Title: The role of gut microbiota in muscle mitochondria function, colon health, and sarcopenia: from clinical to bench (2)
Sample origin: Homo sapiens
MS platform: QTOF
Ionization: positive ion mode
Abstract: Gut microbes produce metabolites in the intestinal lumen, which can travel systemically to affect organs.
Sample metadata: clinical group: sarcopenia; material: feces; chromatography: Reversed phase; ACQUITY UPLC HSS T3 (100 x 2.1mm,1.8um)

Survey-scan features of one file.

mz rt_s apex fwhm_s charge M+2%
343.222 605 2.4e3 5 1 -
641.471 605 1.5e3 4 1 -
321.240 605 1.4e4 4 1 -
299.258 605 4.3e3 4 1 -
281.247 605 3.9e3 4 1 -
556.441 606 1.9e3 7 1 -
590.309 607 6.3e3 5 1 -
512.415 607 2.1e3 7 - -
468.389 609 2.4e3 7 1 -
429.319 610 1.6e3 7 - -
424.363 611 2.1e3 7 1 -
441.372 612 2.5e3 3 1 -
501.354 613 1.4e3 4 1 -
618.427 613 1.9e3 3 1 -
590.309 615 6.6e3 4 1 8
395.255 615 1.9e3 3 1 -
280.263 620 1.3e3 4 - -
441.298 621 1.1e4 3 1 -
436.342 621 2.5e3 3 1 -
300.290 624 2.4e4 3 1 -
600.416 626 1.3e3 13 1 -
538.386 627 1.7e3 7 - -
185.115 627 2.3e3 25 - -
618.427 627 1.4e3 3 - -
550.256 628 1.4e3 4 1 -
352.321 637 2.9e3 4 1 -
374.303 637 2.2e3 5 1 -
658.509 637 1.9e3 9 1 -
614.483 639 3.1e3 8 1 -
618.427 639 2.2e3 3 1 15
326.306 639 5.9e4 3 1 1
570.457 641 4.0e3 9 - -
526.431 642 5.6e3 9 1 -
560.368 643 2.1e3 10 1 -
538.387 644 1.5e4 10 1 -
487.360 644 2.1e3 9 1 -
482.405 644 5.9e3 8 1 6
438.379 646 4.8e3 9 - -
443.334 646 3.2e3 9 1 -
394.353 646 2.7e3 8 1 -
399.308 646 2.0e3 8 1 -
256.263 650 1.6e3 3 - -
600.417 653 2.2e4 3 1 6
599.409 653 1.9e3 3 - -
531.274 656 2.4e3 3 1 -
654.331 659 2.2e3 3 1 -
600.416 662 6.4e3 3 1 6
282.279 662 8.0e3 4 1 -
548.241 663 4.9e3 4 - -
549.247 663 4.1e3 4 1 -
369.298 668 1.8e3 4 1 -
584.472 668 1.5e3 11 - -
540.447 670 2.1e3 11 - -
563.265 670 4.1e3 3 1 -
496.420 671 2.3e3 11 - -
452.394 672 2.2e3 11 - -
354.337 674 1.3e3 4 - -
600.416 676 3.2e3 5 1 12
769.484 678 1.7e3 7 1 -
764.529 678 1.4e3 6 1 -
457.349 678 1.4e3 12 - -
447.347 681 1.5e3 8 1 -
227.126 684 1.6e3 15 - -
328.321 688 2.5e3 4 1 -
593.276 688 3.5e4 4 1 3
592.267 688 6.0e3 4 - -
427.357 692 1.0e4 3 1 4
485.360 693 7.9e3 3 1 -
445.367 693 2.8e3 4 1 -
338.342 695 9.0e3 5 1 -
445.367 700 3.0e3 3 1 -
485.359 701 3.0e3 4 1 21
593.275 709 3.9e3 4 1 -
529.889 722 1.5e3 4 1 -
227.125 724 4.4e3 3 1 -
185.115 724 2.6e3 5 - -
107.967 724 1.8e3 3 - -
104.108 726 8.8e3 3 - -
186.995 726 7.7e3 2 - -
268.999 726 2.5e4 2 1 -
104.993 726 1.4e4 3 - -
284.972 726 5.8e3 2 - -
433.004 726 5.2e3 2 - -
351.002 726 5.1e3 2 - -
515.007 726 3.4e3 2 - -
448.977 726 2.3e3 2 - -
366.975 726 1.9e3 2 - -
202.969 726 1.3e3 2 - -
344.984 727 3.6e3 1 - -
262.982 728 5.6e3 2 - -
247.004 728 1.5e3 2 - -
180.978 728 6.5e3 16 - -
124.024 728 3.5e3 3 1 -
322.990 728 2.6e3 2 - -
420.970 728 2.6e3 3 - -
240.987 729 4.8e3 2 1 14
338.968 729 1.1e4 8 1 2
398.976 729 1.9e3 3 1 -
496.956 729 3.8e3 6 1 -
654.944 729 1.4e3 4 - -
158.997 729 1.3e3 8 - -
256.965 730 7.0e4 4 1 1
98.976 730 4.4e4 9 1 -
414.954 730 2.1e4 3 1 3
140.002 730 1.1e4 8 1 -
572.942 730 6.6e3 3 1 7
157.018 730 3.2e3 11 - -
297.991 730 2.8e3 4 - -
260.957 730 1.7e3 4 - -
730.931 730 1.6e3 3 - -
274.937 730 3.0e3 5 - -
157.974 731 4.2e3 8 - -
159.970 731 1.5e3 7 - -
185.115 743 3.3e3 16 - -
256.964 750 2.1e3 11 - -
180.978 750 1.8e3 12 - -
177.948 768 1.8e3 27 - -
105.954 780 2.5e3 38 - -
103.956 781 5.4e3 41 - -
